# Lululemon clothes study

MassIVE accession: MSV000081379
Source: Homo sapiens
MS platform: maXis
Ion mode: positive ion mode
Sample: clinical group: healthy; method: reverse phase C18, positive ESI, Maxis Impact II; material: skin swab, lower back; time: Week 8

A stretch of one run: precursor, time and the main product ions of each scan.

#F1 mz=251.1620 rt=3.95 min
251.161  999 | 175.109  216 | 151.106  161 |
117.077  144 | 93.068  127 | 191.046  127 |
163.095  123 | 233.144  123 | 101.061  119 |
111.077  119 | 125.098  114 | 166.138  110 |
209.161  110 | 177.094  106 | 114.044  97 |
236.127  89 | 242.945  89 | 157.078  80 |
169.116  68 | 235.131  68 | 131.953  63 |
217.083  63

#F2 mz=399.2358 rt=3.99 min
167.109  999 | 304.172  816 | 397.183  600 |
143.106  566 | 181.083  566 | 263.163  566 |
370.830  566 | 397.275  516 | 326.224  500 |
339.180  500 | 363.173  500 | 312.220  466 |
314.059  466 | 361.255  466 | 101.049  450 |
141.094  450 | 223.092  450 | 247.125  450 |
301.103  450 | 315.084  450 | 126.067  433 |
205.159  433

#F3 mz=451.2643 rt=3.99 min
451.266  999 | 449.247  543 | 449.215  369 |
333.171  271 | 361.164  244 | 393.225  239 |
349.159  223 | 223.000  217 | 309.166  217 |
265.184  195 | 248.068  190 | 173.127  174 |
223.128  174 | 290.112  174 | 426.203  174 |
378.199  168 | 387.143  168 | 237.150  163 |
380.068  163 | 181.032  157 | 222.082  157 |
223.059  157

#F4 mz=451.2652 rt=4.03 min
451.263  999 | 449.247  425 | 335.180  328 |
393.223  307 | 391.217  256 | 227.108  200 |
174.048  190 | 304.137  179 | 138.065  169 |
150.101  169 | 250.089  169 | 333.168  169 |
194.127  164 | 352.224  164 | 189.108  159 |
196.122  159 | 303.231  159 | 151.083  154 |
213.073  154 | 434.255  154 | 267.134  149 |
289.156  149

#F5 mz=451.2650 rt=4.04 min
451.267  999 | 335.178  402 | 449.250  216 |
209.077  212 | 351.221  209 | 209.049  139 |
251.140  139 | 445.697  139 | 169.119  132 |
258.137  132 | 327.301  132 | 121.047  121 |
137.062  117 | 233.114  117 | 95.047  113 |
133.106  113 | 264.074  113 | 291.189  113 |
335.247  113 | 249.149  110 | 261.119  110 |
298.136  110

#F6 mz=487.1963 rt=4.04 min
325.144  999 | 261.110  377 | 177.053  207 |
326.144  195 | 185.100  178 | 178.060  170 |
211.073  162 | 485.240  153 | 320.995  141 |
327.158  141 | 189.097  137 | 329.105  137 |
107.085  133 | 149.057  133 | 451.251  133 |
133.106  129 | 468.327  129 | 161.102  124 |
246.084  124 | 315.984  124 | 335.159  124 |
351.217  124

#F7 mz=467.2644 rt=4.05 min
467.265  999 | 465.240  720 | 465.275  596 |
121.039  503 | 450.255  441 | 284.080  325 |
318.054  310 | 377.178  294 | 203.083  271 |
271.068  263 | 325.208  263 | 152.077  256 |
233.059  256 | 288.004  256 | 181.070  240 |
210.925  240 | 325.100  240 | 407.230  240 |
431.254  240 | 433.273  240 | 156.114  232 |
233.105  232

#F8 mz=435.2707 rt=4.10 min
435.272  999 | 401.219  330 | 433.219  247 |
171.101  211 | 231.122  196 | 402.217  185 |
167.185  178 | 263.075  149 | 251.126  134 |
185.050  124 | 331.219  124 | 189.111  116 |
227.114  116 | 412.212  116 | 433.256  116 |
249.115  113 | 303.136  113 | 181.082  109 |
289.151  109 | 135.082  105 | 191.113  105 |
246.138  105

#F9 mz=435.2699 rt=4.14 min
435.273  999 | 163.151  273 | 433.264  273 |
228.130  240 | 243.096  233 | 277.139  233 |
401.223  233 | 316.231  226 | 125.110  220 |
172.064  213 | 263.098  213 | 229.099  207 |
269.121  207 | 380.248  207 | 319.149  200 |
222.050  193 | 205.072  187 | 320.139  187 |
373.147  187 | 221.081  180 | 145.101  173 |
290.181  173

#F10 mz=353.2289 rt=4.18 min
353.228  999 | 351.216  417 | 351.182  281 |
305.167  191 | 147.082  151 | 153.053  146 |
161.067  141 | 344.195  141 | 161.130  135 |
199.095  135 | 268.125  130 | 300.854  130 |
221.148  115 | 283.124  105 | 308.803  105 |
219.124  100 | 291.158  100 | 309.216  100 |
346.667  100 | 224.167  95 | 257.056  95 |
318.203  95

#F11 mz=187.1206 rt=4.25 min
187.120  999 | 169.124  160 | 106.073  147 |
111.117  137 | 143.107  137 | 119.081  124 |
170.965  124 | 130.982  115 | 141.089  110 |
168.040  92 | 173.115  87 | 151.147  82

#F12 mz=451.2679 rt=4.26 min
451.266  999 | 449.250  808 | 415.231  715 |
227.127  481 | 245.139  382 | 449.216  259 |
125.100  253 | 141.098  253 | 186.078  240 |
171.134  228 | 433.259  228 | 239.120  216 |
165.115  204 | 246.138  204 | 269.153  204 |
100.055  197 | 432.775  197 | 291.145  191 |
333.164  191 | 389.231  191 | 392.164  191 |
185.120  185

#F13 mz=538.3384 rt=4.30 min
538.334  999 | 338.233  791 | 364.251  389 |
123.045  354 | 536.330  354 | 339.239  333 |
241.139  312 | 239.105  305 | 175.120  284 |
381.188  257 | 166.092  250 | 410.075  243 |
177.044  236 | 139.116  229 | 179.138  229 |
452.135  229 | 490.141  229 | 536.489  229 |
536.803  229 | 393.206  222 | 470.234  222 |
295.131  215

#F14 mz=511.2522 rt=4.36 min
511.250  999 | 223.132  239 | 264.123  220 |
509.278  210 | 359.242  191 | 176.078  186 |
207.145  177 | 323.161  172 | 157.103  167 |
173.060  167 | 305.213  167 | 93.035  158 |
320.132  158 | 352.207  158 | 283.185  153 |
324.207  153 | 408.259  153 | 508.282  153 |
289.175  148 | 331.173  148 | 373.198  148 |
483.016  148

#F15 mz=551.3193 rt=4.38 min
551.316  999 | 549.302  546 | 152.087  264 |
163.079  212 | 186.105  212 | 184.076  200 |
367.175  200 | 337.114  194 | 355.136  194 |
363.205  194 | 498.333  194 | 129.091  188 |
123.043  182 | 171.077  182 | 237.096  182 |
505.538  182 | 517.283  182 | 98.865  176 |
273.085  176 | 209.084  170 | 253.148  170 |
253.180  170

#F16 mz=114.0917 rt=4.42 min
114.091  999

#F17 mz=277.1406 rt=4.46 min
277.139  999 | 201.044  250 | 213.065  203 |
249.171  151 | 185.107  146 | 189.070  146 |
109.103  137 | 219.057  122 | 231.081  118 |
223.024  113 | 265.026  108 | 99.985  99 |
173.094  99 | 237.169  99 | 164.073  94 |
223.131  94 | 217.145  90 | 146.992  28

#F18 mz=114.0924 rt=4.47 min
114.091  999

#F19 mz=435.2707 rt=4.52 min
435.270  999 | 433.254  161 | 159.119  153 |
236.112  145 | 239.117  138 | 419.239  138 |
381.118  134 | 135.077  126 | 239.089  126 |
270.130  126 | 277.091  126 | 324.188  122 |
285.060  118 | 183.066  114 | 193.083  114 |
416.114  114 | 417.259  114 | 293.166  110 |
286.178  106 | 363.166  106 | 207.136  94 |
217.107  94

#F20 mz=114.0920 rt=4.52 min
114.091  999 | 78.058  91

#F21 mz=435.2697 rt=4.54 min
435.272  999 | 261.105  305 | 329.675  200 |
433.250  200 | 210.083  195 | 127.073  165 |
221.083  160 | 324.080  160 | 133.060  155 |
321.154  155 | 355.656  155 | 418.220  155 |
295.192  150 | 228.132  145 | 251.122  145 |
341.027  145 | 417.257  145 | 195.089  140 |
240.116  140 | 257.024  135 | 264.131  135 |
383.160  135

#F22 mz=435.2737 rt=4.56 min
435.272  999 | 394.169  328 | 433.226  200 |
171.124  184 | 286.127  184 | 433.259  179 |
225.107  164 | 338.023  164 | 172.099  159 |
189.105  154 | 227.122  143 | 249.064  143 |
217.221  138 | 249.145  138 | 253.163  138 |
419.231  138 | 209.115  133 | 297.187  133 |
399.258  133 | 127.058  128 | 177.125  128 |
264.151  128

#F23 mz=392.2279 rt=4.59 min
113.060  999 | 392.229  119 | 114.064  111

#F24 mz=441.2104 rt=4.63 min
441.211  999 | 439.233  131 | 355.171  68 |
109.080  58 | 228.139  53 | 177.091  52 |
277.984  52 | 156.116  49 | 225.108  49 |
179.106  47 | 309.198  47 | 245.269  46 |
166.120  45 | 116.060  43 | 155.108  43 |
215.145  43 | 279.214  43 | 411.153  42 |
259.175  40 | 312.126  40 | 408.246  40 |
115.078  37

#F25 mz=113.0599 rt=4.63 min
113.061  999

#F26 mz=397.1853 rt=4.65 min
397.182  999 | 395.235  184 | 395.175  148 |
193.118  144 | 167.105  133 | 351.183  130 |
328.091  126 | 311.156  123 | 341.217  123 |
248.094  119 | 167.084  115 | 302.096  115 |
209.116  112 | 367.155  112 | 155.105  108 |
253.221  108 | 183.105  105 | 359.257  105 |
173.128  101 | 197.081  101 | 283.128  101 |
181.132  97

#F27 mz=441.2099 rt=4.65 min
441.211  999 | 439.227  549 | 125.097  305 |
163.034  305 | 281.142  275 | 181.089  267 |
245.076  267 | 370.107  259 | 394.194  252 |
141.094  244 | 221.063  236 | 225.096  229 |
227.139  229 | 243.094  229 | 175.115  221 |
199.138  221 | 267.145  221 | 110.064  214 |
417.184  214 | 219.143  206 | 282.163  198 |
279.167  191

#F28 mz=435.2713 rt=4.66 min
435.276  999 | 433.257  447 | 211.136  203 |
217.160  177 | 248.242  172 | 151.099  155 |
433.219  155 | 241.099  150 | 321.099  146 |
101.061  141 | 148.062  137 | 167.084  137 |
191.105  137 | 313.207  133 | 213.114  124 |
157.086  119 | 160.113  119 | 175.078  119 |
223.033  119 | 239.059  119 | 242.155  119 |
276.095  119

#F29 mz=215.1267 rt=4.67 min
105.056  999 | 105.040  310 | 141.058  310 |
140.983  209 | 199.104  209 | 104.862  178 |
161.132  155 | 179.140  155 | 175.954  139

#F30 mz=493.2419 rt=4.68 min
493.243  999 | 249.114  451 | 261.117  282 |
143.105  250 | 267.119  250 | 491.271  223 |
159.099  217 | 181.046  217 | 207.127  212 |
455.355  201 | 210.130  195 | 474.367  195 |
491.223  195 | 85.069  179 | 135.103  174 |
171.103  174 | 326.164  174 | 397.201  174 |
464.267  174 | 145.048  168 | 187.139  163 |
233.083  163

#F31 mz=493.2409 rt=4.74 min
493.243  999 | 357.147  159 | 251.282  131 |
341.143  121 | 307.168  115 | 330.100  106 |
475.904  106 | 491.252  106 | 116.091  103 |
151.976  103 | 191.074  103 | 319.181  100 |
265.108  96 | 417.264  96 | 465.243  96 |
121.063  93 | 273.072  93 | 213.115  90 |
222.095  90 | 173.133  87 | 249.119  87 |
175.112  84

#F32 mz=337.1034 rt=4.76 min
337.105  999 | 153.017  223 | 335.216  216 |
228.043  197 | 319.192  178 | 329.203  178 |
335.181  178 | 296.049  165 | 301.218  159 |
176.073  153 | 211.108  153 | 321.248  153 |
266.956  146 | 283.188  146 | 143.105  140 |
313.186  140 | 226.158  134 | 239.096  134 |
330.009  134 | 167.100  121 | 335.210  115 |
192.103  108

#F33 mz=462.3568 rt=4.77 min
462.358  999 | 219.170  281 | 363.271  246 |
266.175  236 | 362.270  236 | 184.176  176 |
93.066  171 | 251.162  166 | 364.439  166 |
177.107  161 | 276.187  156 | 163.080  146 |
297.029  146 | 423.233  146 | 425.257  146 |
278.146  141 | 419.167  141 | 322.227  135 |
244.139  130 | 339.233  130 | 445.255  130 |
208.137  125

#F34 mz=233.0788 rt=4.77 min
233.079  999 | 189.089  226 | 217.107  226 |
198.091  197 | 205.086  190 | 212.086  190 |
223.087  190 | 191.181  175 | 169.101  168 |
215.026  153 | 204.137  117 | 169.036  109 |
130.097  87 | 162.072  87

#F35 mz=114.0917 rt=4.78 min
114.091  999 | 113.980  114

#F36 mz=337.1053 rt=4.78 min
337.104  999 | 255.148  182 | 187.030  169 |
307.139  164 | 171.020  160 | 310.204  155 |
142.120  146 | 189.114  146 | 326.146  142 |
236.121  138 | 307.070  138 | 271.055  133 |
289.123  133 | 335.194  133 | 206.145  129 |
330.678  129 | 157.086  124 | 263.159  124 |
176.078  120 | 267.177  120 | 291.182  115 |
209.052  111

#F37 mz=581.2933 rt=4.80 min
581.293  999 | 579.355  192 | 420.496  170 |
183.124  159 | 366.151  155 | 183.103  152 |
304.249  133 | 391.214  130 | 164.091  122 |
247.066  122 | 561.276  122 | 185.101  118 |
337.102  118 | 533.371  115 | 104.105  111 |
122.075  111 | 139.111  111 | 195.099  111 |
267.115  111 | 281.153  111 | 317.244  111 |
330.153  111

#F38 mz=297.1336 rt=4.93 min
133.066  999 | 297.134  306 | 183.107  265 |
111.044  258 | 93.081  245 | 111.080  245 |
280.233  245 | 153.024  238 | 257.245  238 |
295.192  238 | 134.070  231 | 146.997  211 |
261.108  211 | 155.114  204 | 133.090  197 |
246.118  197 | 81.069  184 | 119.083  184 |
175.101  184 | 195.072  177 | 242.089  177 |
243.085  170

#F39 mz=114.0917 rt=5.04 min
114.092  999 | 106.981  147

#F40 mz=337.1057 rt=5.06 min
337.107  999 | 132.090  371 | 335.221  330 |
135.075  289 | 243.138  281 | 307.140  256 |
181.129  239 | 317.667  239 | 125.097  231 |
248.085  231 | 277.102  231 | 195.131  223 |
196.106  223 | 237.136  223 | 295.213  223 |
257.153  215 | 300.223  215 | 181.073  198 |
187.074  198 | 291.193  198 | 335.188  190 |
225.075  182

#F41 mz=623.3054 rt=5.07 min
623.308  999 | 435.203  266 | 437.215  166 |
413.216  147 | 621.364  138 | 465.251  128 |
219.063  122 | 213.123  119 | 368.079  119 |
573.845  119 | 163.072  116 | 201.164  113 |
227.129  113 | 365.254  113 | 384.239  113 |
239.127  110 | 81.073  106 | 221.193  106 |
325.180  106 | 209.067  103 | 347.191  100 |
191.072  97

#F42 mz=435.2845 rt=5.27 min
435.282  999 | 121.038  496 | 418.280  324 |
417.273  241 | 127.069  227 | 203.182  220 |
341.308  220 | 247.119  214 | 376.687  214 |
355.143  200 | 382.955  200 | 391.258  200 |
400.151  200 | 121.021  193 | 141.058  193 |
194.161  193 | 356.029  193 | 372.324  193 |
399.164  193 | 398.368  186 | 417.143  186 |
165.064  179

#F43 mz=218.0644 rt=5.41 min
105.034  999 | 215.022  479 | 197.014  396 |
179.000  253 | 195.052  140 | 180.010  132 |
153.102  124 | 123.082  121 | 106.038  117 |
105.890  113 | 216.022  109 | 160.995  94 |
195.016  94 | 204.055  94 | 149.046  87 |
198.006  83 | 107.036  64

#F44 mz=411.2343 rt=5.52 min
411.236  999 | 261.117  141 | 305.112  105 |
409.161  98 | 337.114  93 | 395.342  93 |
409.214  93 | 270.181  91 | 373.259  91 |
173.102  83 | 184.076  79 | 381.679  79 |
392.141  76 | 314.255  74 | 364.337  74 |
152.107  72 | 219.134  72 | 368.244  72 |
358.118  69 | 379.251  67 | 130.068  64 |
213.152  64

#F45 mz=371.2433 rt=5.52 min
371.243  999 | 369.216  251 | 312.267  234 |
141.165  211 | 313.134  211 | 149.096  200 |
281.171  183 | 127.112  177 | 268.266  171 |
273.102  171 | 203.223  166 | 169.057  160 |
163.118  154 | 291.190  154 | 127.092  148 |
243.147  148 | 135.117  143 | 311.191  143 |
351.128  143 | 217.072  137 | 197.072  131 |
201.096  131

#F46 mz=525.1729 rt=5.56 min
525.173  999 | 523.327  130 | 295.059  96 |
333.099  93 | 523.294  93 | 239.147  88 |
374.229  88 | 379.150  88 | 285.212  83 |
247.170  81 | 267.122  81 | 369.180  79 |
471.319  79 | 309.181  74 | 340.176  74 |
405.199  74 | 149.130  69 | 177.129  69 |
184.138  69 | 208.112  69 | 226.110  69 |
317.206  69

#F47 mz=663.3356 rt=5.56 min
663.339  999 | 660.404  266 | 475.236  241 |
476.226  216 | 223.170  211 | 249.109  206 |
167.038  186 | 415.238  186 | 644.357  181 |
249.854  171 | 626.419  171 | 280.220  166 |
211.092  161 | 223.132  161 | 293.188  161 |
444.248  161 | 385.235  156 | 624.974  156 |
205.123  151 | 295.169  151 | 405.223  151 |
487.324  151

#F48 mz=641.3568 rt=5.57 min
227.127  999 | 623.351  866 | 453.252  654 |
415.231  601 | 639.331  521 | 624.349  495 |
397.223  416 | 105.072  354 | 267.199  345 |
316.154  336 | 639.384  327 | 263.204  318 |
382.184  318 | 251.133  310 | 293.079  310 |
311.219  300 | 346.175  300 | 265.140  292 |
328.957  292 | 189.102  283 | 263.114  283 |
263.153  283

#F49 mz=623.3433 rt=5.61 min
623.342  999 | 435.230  229 | 294.174  205 |
437.214  160 | 621.390  156 | 383.255  147 |
75.046  139 | 365.113  139 | 175.094  135 |
239.125  135 | 283.158  131 | 331.944  131 |
377.263  131 | 231.033  127 | 327.186  127 |
568.576  127 | 169.108  123 | 229.139  123 |
207.096  119 | 269.134  119 | 340.250  119 |
171.098  115

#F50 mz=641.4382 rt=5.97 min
623.434  999 | 638.403  495 | 81.069  371 |
624.434  362 | 338.104  354 | 281.195  327 |
292.220  327 | 641.447  318 | 137.131  300 |
437.270  300 | 551.577  300 | 625.406  300 |
137.094  292 | 394.305  292 | 127.040  283 |
269.134  283 | 455.310  283 | 185.126  274 |
359.140  274 | 523.343  274 | 621.177  274 |
329.214  265

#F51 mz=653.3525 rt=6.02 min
653.347  999 | 651.327  336 | 321.236  223 |
149.054  212 | 651.362  202 | 637.701  197 |
255.160  181 | 311.077  176 | 165.092  171 |
273.161  166 | 465.241  166 | 357.154  160 |
411.261  160 | 448.289  160 | 524.772  160 |
338.095  155 | 355.119  155 | 466.300  155 |
149.098  150 | 239.148  150 | 334.156  150 |
376.180  150

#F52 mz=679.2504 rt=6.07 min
365.136  999 | 335.182  278 | 366.139  194 |
337.234  163 | 163.076  157 | 337.104  151 |
367.143  145 | 676.403  136 | 338.106  133 |
661.368  130 | 279.194  117 | 377.186  111 |
291.159  108 | 123.038  102 | 297.212  102 |
677.397  102 | 380.236  99 | 434.227  99 |
673.817  99 | 227.064  96 | 335.101  96 |
437.208  96

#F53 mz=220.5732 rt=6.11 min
105.033  999 | 215.018  483 | 197.010  401 |
160.993  270 | 163.049  262 | 134.973  229 |
90.061  213 | 179.010  205 | 185.039  197 |
200.063  197 | 209.058  180 | 163.095  172 |
203.188  131 | 211.067  123

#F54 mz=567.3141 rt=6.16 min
567.316  999 | 379.208  353 | 565.302  346 |
565.380  285 | 427.458  278 | 500.822  278 |
527.037  278 | 295.219  263 | 323.077  263 |
565.322  263 | 202.110  255 | 495.258  255 |
234.157  248 | 365.139  240 | 153.095  233 |
197.088  225 | 357.427  225 | 217.115  218 |
291.229  218 | 307.264  210 | 365.088  210 |
366.109  210

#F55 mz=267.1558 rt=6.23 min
267.157  999 | 227.123  256 | 249.155  194 |
249.234  132 | 121.093  116

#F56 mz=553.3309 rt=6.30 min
553.336  999 | 473.344  891 | 551.366  269 |
551.826  237 | 227.126  193 | 227.201  177 |
502.372  173 | 474.344  165 | 291.199  152 |
310.180  152 | 99.079  144 | 551.331  140 |
364.181  136 | 473.302  132 | 503.814  132 |
366.266  124 | 140.062  120 | 229.207  116 |
117.069  112 | 249.080  112 | 283.216  112 |
249.146  104

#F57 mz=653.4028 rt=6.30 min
653.405  999 | 465.296  117 | 400.231  102 |
147.118  92 | 337.105  92 | 651.377  92 |
345.201  84 | 211.101  82 | 609.362  78 |
467.288  76 | 311.157  72 | 294.058  66 |
159.124  61 | 171.116  61 | 483.256  61 |
187.109  59 | 201.124  59 | 620.392  59 |
133.081  57 | 187.087  57 | 179.178  55 |
287.156  55

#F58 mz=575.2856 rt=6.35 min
575.281  999 | 415.229  351 | 455.326  282 |
371.233  236 | 362.233  180 | 195.064  166 |
279.120  153 | 438.194  153 | 495.398  153 |
391.281  143 | 523.391  143 | 89.060  139 |
171.108  139 | 495.339  139 | 537.342  139 |
177.078  134 | 397.233  134 | 167.091  130 |
347.194  130 | 221.083  125 | 427.270  125 |
203.179  120

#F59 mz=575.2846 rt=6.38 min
575.284  999 | 573.324  464 | 410.164  384 |
95.102  321 | 335.202  312 | 571.904  303 |
127.116  294 | 355.218  285 | 191.140  277 |
329.242  277 | 267.149  268 | 573.395  268 |
231.205  259 | 166.097  250 | 493.603  250 |
573.290  250 | 462.809  241 | 467.306  241 |
133.092  232 | 177.163  232 | 224.105  232 |
277.214  232

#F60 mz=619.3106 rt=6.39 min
619.310  999 | 499.362  213 | 319.222  89 |
617.421  87 | 616.009  65 | 133.090  64 |
563.287  60 | 176.072  55 | 249.976  55 |
351.205  54 | 177.104  52 | 335.189  52 |
434.276  52 | 612.179  52 | 189.113  50 |
196.064  50 | 268.170  50 | 449.239  50 |
617.325  50 | 473.200  49 | 325.196  47 |
109.103  45

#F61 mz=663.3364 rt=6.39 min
663.335  999 | 543.385  336 | 524.212  81 |
661.427  75 | 393.308  71 | 424.196  71 |
661.303  69 | 237.074  67 | 369.321  67 |
398.217  67 | 107.097  65 | 517.956  65 |
234.060  63 | 249.167  63 | 309.121  63 |
544.387  63 | 303.156  61 | 338.151  61 |
417.329  61 | 234.194  59 | 251.168  59 |
661.359  59

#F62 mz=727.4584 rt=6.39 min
727.461  999 | 725.439  368 | 724.430  360 |
135.082  353 | 434.234  293 | 725.509  263 |
345.163  255 | 570.290  255 | 397.199  248 |
725.385  240 | 181.089  233 | 223.149  225 |
431.264  225 | 573.266  225 | 227.153  218 |
365.268  218 | 289.092  210 | 149.093  203 |
201.110  203 | 313.221  203 | 348.230  203 |
565.336  203

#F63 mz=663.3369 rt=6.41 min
663.334  999 | 543.384  152 | 544.389  129 |
661.440  100 | 365.133  98 | 473.824  95 |
308.089  91 | 316.135  91 | 398.236  89 |
171.101  86 | 177.118  86 | 371.187  86 |
151.096  84 | 583.443  84 | 660.431  84 |
325.135  82 | 583.390  79 | 306.143  77 |
133.103  75 | 193.116  75 | 308.203  75 |
646.730  75
